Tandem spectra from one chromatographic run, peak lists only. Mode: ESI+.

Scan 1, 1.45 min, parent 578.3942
184.0724, int 116 | 451.1630, int 135 | 459.2463, int 54 | 502.3273, int 57 | 518.3208, int 227 | 520.3391, int 1000 | 561.2734, int 121 | 578.3900, int 105

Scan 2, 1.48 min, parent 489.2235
59.0627, int 621 | 105.0704, int 1000 | 109.1167, int 282 | 341.1314, int 166 | 369.1583, int 690 | 369.2424, int 345 | 392.3426, int 534 | 430.2610, int 559 | 472.2748, int 195

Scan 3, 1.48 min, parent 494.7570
86.0985, int 113 | 104.1088, int 271 | 124.9982, int 109 | 184.0732, int 1000 | 311.2607, int 216 | 464.7491, int 105 | 476.3131, int 946 | 476.3330, int 160 | 477.3106, int 107 | 492.7411, int 163

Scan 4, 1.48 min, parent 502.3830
131.0082, int 44 | 291.2327, int 47 | 313.2746, int 488 | 319.2814, int 177 | 359.2093, int 96 | 443.2739, int 1000 | 485.3501, int 365

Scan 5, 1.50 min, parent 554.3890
184.0734, int 426 | 478.3319, int 42 | 496.3397, int 1000 | 554.3886, int 143

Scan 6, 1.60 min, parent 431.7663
104.1044, int 66 | 112.9915, int 46 | 136.9429, int 88 | 184.0773, int 276 | 240.1005, int 50 | 295.1921, int 134 | 296.0549, int 55 | 367.1941, int 1000 | 431.7679, int 767

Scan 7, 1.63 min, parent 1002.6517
496.3420, int 85 | 510.3477, int 12 | 518.3259, int 36 | 754.9781, int 19 | 910.5099, int 13 | 991.6685, int 203 | 992.6597, int 13 | 1002.6542, int 1000

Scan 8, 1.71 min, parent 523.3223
86.0974, int 42 | 104.1077, int 208 | 105.1105, int 54 | 124.9998, int 58 | 184.0733, int 1000 | 185.0760, int 299 | 340.2929, int 47 | 505.3475, int 474 | 521.6835, int 50

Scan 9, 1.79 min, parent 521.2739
86.0972, int 41 | 104.1073, int 237 | 105.9916, int 46 | 119.0880, int 48 | 124.9996, int 74 | 184.0704, int 1000 | 185.0717, int 202 | 249.1106, int 88 | 343.1999, int 41 | 384.1954, int 87 | 444.2597, int 47 | 462.2711, int 72 | 503.3385, int 423 | 504.2383, int 274 | 504.2552, int 100 | 504.3377, int 137 | 505.7143, int 75 | 511.8295, int 75 | 521.2692, int 101

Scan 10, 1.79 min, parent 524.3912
104.1070, int 226 | 105.1100, int 88 | 124.9986, int 69 | 184.0724, int 1000 | 185.0754, int 445 | 186.0766, int 318 | 341.2940, int 57 | 506.3498, int 677 | 522.6918, int 57

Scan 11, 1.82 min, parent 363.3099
59.0635, int 89 | 71.0913, int 56 | 89.0595, int 98 | 114.9855, int 64 | 155.0171, int 49 | 158.9729, int 50 | 172.9903, int 52 | 195.1220, int 564 | 231.1554, int 100 | 238.1709, int 61 | 251.0408, int 167 | 292.1973, int 45 | 303.2175, int 1000 | 321.2259, int 284

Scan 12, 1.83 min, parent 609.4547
184.0732, int 103 | 522.3565, int 1000

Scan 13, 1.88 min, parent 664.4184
86.0998, int 7 | 129.0520, int 10 | 166.0987, int 13 | 184.0729, int 165 | 319.1952, int 8 | 323.1815, int 17 | 383.1674, int 22 | 384.2203, int 13 | 504.2726, int 9 | 504.3363, int 15 | 507.3646, int 7 | 522.3586, int 8 | 523.3585, int 7 | 560.3106, int 26 | 604.3542, int 13 | 604.4432, int 39 | 605.2703, int 11 | 605.3505, int 13 | 606.3715, int 69 | 621.4255, int 11 | 646.3809, int 8 | 646.4095, int 13 | 647.3572, int 8 | 647.4552, int 8 | 664.4196, int 1000

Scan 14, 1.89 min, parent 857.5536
184.0753, int 545 | 424.2210, int 103 | 513.7797, int 199 | 522.3527, int 201 | 529.3813, int 115 | 544.3424, int 300 | 545.3358, int 344 | 552.3099, int 354 | 552.8207, int 686 | 553.3218, int 694 | 560.3225, int 104 | 565.3197, int 157 | 575.3353, int 120 | 576.2667, int 120 | 577.3038, int 121 | 577.3513, int 151 | 674.4349, int 163 | 704.9364, int 233 | 705.4427, int 1000 | 705.4596, int 167 | 717.4415, int 361 | 797.4617, int 213 | 803.5345, int 178 | 821.4891, int 180 | 821.5416, int 360 | 822.5209, int 144 | 839.5292, int 464 | 839.5679, int 227

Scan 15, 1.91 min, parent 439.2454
319.1942, int 1000 | 337.2052, int 210 | 379.2156, int 204 | 439.2480, int 80

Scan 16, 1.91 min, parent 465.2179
119.0847, int 120 | 131.0852, int 54 | 167.0608, int 62 | 195.1149, int 68 | 197.0710, int 94 | 220.1247, int 422 | 223.1464, int 118 | 235.1475, int 1000 | 236.1624, int 63 | 237.1631, int 285 | 281.1094, int 84 | 299.1206, int 96 | 313.1379, int 98 | 331.1456, int 604 | 343.1914, int 42 | 345.1983, int 52 | 405.1756, int 68 | 465.2136, int 131

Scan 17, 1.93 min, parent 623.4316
184.0739, int 524 | 185.0759, int 92 | 343.1940, int 1000 | 361.2084, int 64 | 522.3642, int 90

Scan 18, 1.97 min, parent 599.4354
184.0733, int 45 | 219.1732, int 56 | 319.1935, int 1000 | 337.2033, int 250 | 364.1815, int 48 | 459.2595, int 44 | 470.2287, int 60 | 510.3513, int 46 | 511.3526, int 44 | 512.3568, int 126 | 526.2897, int 85 | 529.3300, int 45 | 599.4303, int 720

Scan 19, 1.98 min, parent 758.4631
184.0732, int 162 | 281.0530, int 27 | 439.2630, int 8 | 477.7773, int 10 | 481.3451, int 17 | 510.3793, int 20 | 532.3180, int 8 | 532.3407, int 43 | 570.3517, int 18 | 584.2892, int 8 | 594.1833, int 11 | 698.3927, int 117 | 699.3080, int 9 | 699.3734, int 7 | 740.4270, int 25 | 740.4767, int 7 | 741.3752, int 13 | 741.5072, int 9 | 758.4593, int 1000

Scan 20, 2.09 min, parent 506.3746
223.0509, int 76 | 271.2053, int 65 | 279.1144, int 102 | 321.0289, int 166 | 335.1769, int 194 | 377.0914, int 374 | 433.1539, int 1000 | 489.2159, int 183

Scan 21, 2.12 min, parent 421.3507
89.0602, int 209 | 133.0854, int 425 | 149.0229, int 135 | 172.9402, int 109 | 177.1039, int 37 | 195.1235, int 155 | 198.9639, int 117 | 214.9530, int 203 | 232.2021, int 84 | 239.1362, int 129 | 239.1517, int 631 | 240.9842, int 280 | 256.9639, int 89 | 256.9987, int 355 | 258.9996, int 268 | 260.1627, int 45 | 275.0149, int 877 | 318.9995, int 198 | 403.2670, int 56 | 421.3488, int 1000

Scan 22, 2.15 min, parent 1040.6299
508.3760, int 138 | 509.3805, int 174 | 510.3561, int 1000 | 1040.6317, int 237

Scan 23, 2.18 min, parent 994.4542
377.0901, int 104 | 433.1533, int 1000 | 489.2161, int 397 | 506.2444, int 152 | 865.2993, int 177 | 921.3615, int 144 | 977.4266, int 319 | 994.4532, int 332

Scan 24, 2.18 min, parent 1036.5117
397.2010, int 66 | 531.2739, int 1000 | 548.2993, int 547 | 1036.5110, int 244

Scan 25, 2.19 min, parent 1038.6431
508.3741, int 1000 | 531.2751, int 226 | 532.2759, int 450 | 533.2819, int 374 | 548.2986, int 93 | 549.3032, int 164 | 550.3053, int 196 | 1038.6482, int 214

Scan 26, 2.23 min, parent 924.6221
195.1225, int 306 | 377.3260, int 496 | 394.3512, int 1000 | 531.2752, int 89 | 546.3530, int 297 | 548.3495, int 54 | 865.4548, int 68 | 924.6099, int 223

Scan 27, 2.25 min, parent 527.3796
86.0981, int 10 | 184.0730, int 245 | 185.0764, int 141 | 186.0774, int 153 | 187.0812, int 36 | 327.2023, int 11 | 471.1075, int 17 | 507.3694, int 10 | 509.3730, int 34 | 510.1880, int 88 | 524.3519, int 13 | 527.3793, int 1000

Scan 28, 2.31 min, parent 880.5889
184.0711, int 86 | 350.3290, int 62 | 397.1999, int 42 | 524.3729, int 71 | 531.2739, int 403 | 546.3516, int 49 | 548.3018, int 144 | 622.3417, int 79 | 623.3433, int 92 | 624.3423, int 185 | 624.3826, int 41 | 818.5496, int 146 | 819.5588, int 67 | 820.5646, int 1000 | 844.5366, int 128 | 862.5551, int 208

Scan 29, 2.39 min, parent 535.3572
104.1077, int 122 | 184.0736, int 105 | 341.3063, int 53 | 487.2795, int 262 | 490.3139, int 70 | 506.3598, int 236 | 508.3192, int 60 | 524.3701, int 705 | 526.3526, int 40 | 535.3566, int 1000

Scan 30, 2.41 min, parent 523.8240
86.0982, int 52 | 104.1085, int 284 | 125.0009, int 74 | 184.0741, int 1000 | 258.1115, int 44 | 341.3047, int 97 | 506.3616, int 577

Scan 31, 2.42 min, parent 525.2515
86.0983, int 72 | 104.1089, int 300 | 105.1120, int 127 | 125.0009, int 110 | 184.0743, int 862 | 185.0772, int 481 | 258.1117, int 67 | 341.3055, int 48 | 342.3102, int 150 | 448.2923, int 65 | 507.3649, int 1000 | 523.6930, int 123

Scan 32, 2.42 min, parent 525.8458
86.0983, int 70 | 104.1085, int 281 | 105.1117, int 86 | 125.0005, int 110 | 184.0740, int 1000 | 185.0771, int 373 | 342.3094, int 91 | 448.2911, int 40 | 507.3649, int 607 | 523.6920, int 62

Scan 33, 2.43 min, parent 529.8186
104.1080, int 253 | 105.1169, int 60 | 184.0753, int 158 | 185.0786, int 460 | 186.0779, int 358 | 187.0791, int 160 | 341.2984, int 324 | 341.3360, int 270 | 470.3040, int 968 | 471.2899, int 1000 | 471.3190, int 190 | 478.3392, int 64 | 511.3813, int 231

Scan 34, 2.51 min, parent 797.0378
104.1077, int 65 | 184.0734, int 56 | 487.2789, int 106 | 506.3610, int 66 | 524.3717, int 516 | 546.3533, int 582 | 550.3862, int 32 | 785.4386, int 23 | 797.0378, int 1000

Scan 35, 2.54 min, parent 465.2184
119.0832, int 107 | 131.0872, int 56 | 197.0813, int 123 | 220.1255, int 282 | 223.1511, int 123 | 223.1703, int 44 | 235.1478, int 1000 | 237.1615, int 133 | 281.1075, int 82 | 313.1353, int 69 | 331.1454, int 606 | 403.2152, int 137

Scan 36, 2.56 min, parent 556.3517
104.1080, int 121 | 161.0171, int 23 | 184.0736, int 35 | 317.3021, int 29 | 341.3047, int 21 | 367.3215, int 28 | 371.2180, int 61 | 373.0969, int 34 | 377.0870, int 32 | 433.1518, int 50 | 453.2910, int 37 | 453.3090, int 29 | 459.2209, int 31 | 479.3037, int 21 | 497.3212, int 504 | 506.3600, int 54 | 526.8040, int 33 | 532.3718, int 42 | 539.2479, int 58 | 539.3383, int 34 | 539.4091, int 36 | 556.3575, int 1000

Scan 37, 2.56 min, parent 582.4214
184.0731, int 90 | 506.3551, int 57 | 524.3712, int 1000 | 526.1843, int 75 | 582.4244, int 143

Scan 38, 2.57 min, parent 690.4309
184.0730, int 144 | 337.0207, int 55 | 393.0864, int 95 | 469.1139, int 80 | 525.1784, int 227 | 550.3920, int 33 | 581.2429, int 326 | 637.2861, int 13 | 637.3032, int 96 | 637.3269, int 20 | 654.3385, int 13 | 672.4273, int 25 | 690.4397, int 1000

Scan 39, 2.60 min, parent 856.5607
184.0729, int 128 | 220.1893, int 19 | 637.3003, int 69 | 638.3129, int 21 | 654.3320, int 14 | 735.2704, int 44 | 736.2775, int 301 | 753.2667, int 16 | 754.2765, int 16 | 767.5178, int 16 | 796.2839, int 42 | 812.5971, int 24 | 820.5447, int 61 | 820.5908, int 18 | 838.5627, int 339 | 856.5639, int 1000

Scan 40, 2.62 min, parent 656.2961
526.1846, int 56 | 527.1862, int 95 | 582.2462, int 152 | 583.2487, int 355 | 638.3088, int 83 | 639.3107, int 1000

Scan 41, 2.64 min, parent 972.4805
581.2429, int 209 | 637.3040, int 1000 | 638.3130, int 100 | 654.3309, int 394 | 972.4808, int 180

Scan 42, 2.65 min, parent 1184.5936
397.2016, int 46 | 531.2745, int 1000 | 548.3003, int 118 | 637.3054, int 51 | 1184.5970, int 395

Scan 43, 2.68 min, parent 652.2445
184.0725, int 387 | 579.2267, int 149 | 583.2480, int 42 | 635.2905, int 1000 | 637.2976, int 44

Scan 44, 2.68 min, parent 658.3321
528.1912, int 40 | 529.1931, int 55 | 584.2519, int 114 | 585.2524, int 251 | 640.3137, int 71 | 641.3151, int 1000

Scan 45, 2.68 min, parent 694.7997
59.0622, int 60 | 184.0732, int 57 | 525.1776, int 116 | 579.5364, int 375 | 581.2429, int 527 | 637.3052, int 1000 | 654.3447, int 51 | 656.2884, int 297 | 665.2849, int 181 | 676.4675, int 59 | 686.2870, int 386 | 694.8006, int 774

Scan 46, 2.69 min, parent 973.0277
525.1795, int 45 | 581.2421, int 222 | 582.2463, int 111 | 637.3034, int 1000 | 638.3083, int 657 | 639.3162, int 54 | 654.3303, int 368 | 655.3348, int 239

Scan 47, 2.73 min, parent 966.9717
581.2382, int 173 | 637.3043, int 1000 | 638.3051, int 98 | 643.3138, int 119 | 654.3282, int 167 | 661.3258, int 126 | 958.4592, int 94 | 966.9728, int 820

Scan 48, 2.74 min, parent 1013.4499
637.3030, int 171 | 638.3119, int 49 | 735.2708, int 46 | 736.4092, int 93 | 893.2585, int 80 | 974.4290, int 161 | 974.9282, int 1000 | 975.4316, int 119 | 1013.4540, int 312

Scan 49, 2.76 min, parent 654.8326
337.0244, int 81 | 393.0867, int 80 | 469.1188, int 50 | 525.1808, int 231 | 581.2425, int 691 | 582.2479, int 119 | 637.3043, int 1000 | 638.3114, int 323

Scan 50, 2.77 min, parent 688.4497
184.0731, int 151 | 337.0259, int 13 | 393.0934, int 15 | 469.1095, int 23 | 525.1794, int 26 | 581.2203, int 13 | 581.2457, int 61 | 582.2494, int 24 | 614.2788, int 19 | 615.2731, int 40 | 637.3049, int 23 | 670.3505, int 15 | 671.3381, int 265 | 671.5167, int 11 | 688.4534, int 1000

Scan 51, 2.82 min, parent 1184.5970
397.1999, int 50 | 531.2743, int 1000 | 548.3012, int 59 | 637.3043, int 304 | 654.3322, int 107 | 1184.5941, int 576

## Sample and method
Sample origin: Rattus norvegicus
Study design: Plasma metabolomics of high and low capacity running rats fed ad libitum or calorie restricted (40%) for one year. Animals were sampled fed or fasted. The aim is to link caloric restriction effects to intrinsic oxidative capacity.
Treatment: ad libitum feeding
Method: reversed phase LC-QTOF
Genotype: high capacity runner
Time: 52 weeks of diet
Feeding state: Fed
Material: plasma
Dataset: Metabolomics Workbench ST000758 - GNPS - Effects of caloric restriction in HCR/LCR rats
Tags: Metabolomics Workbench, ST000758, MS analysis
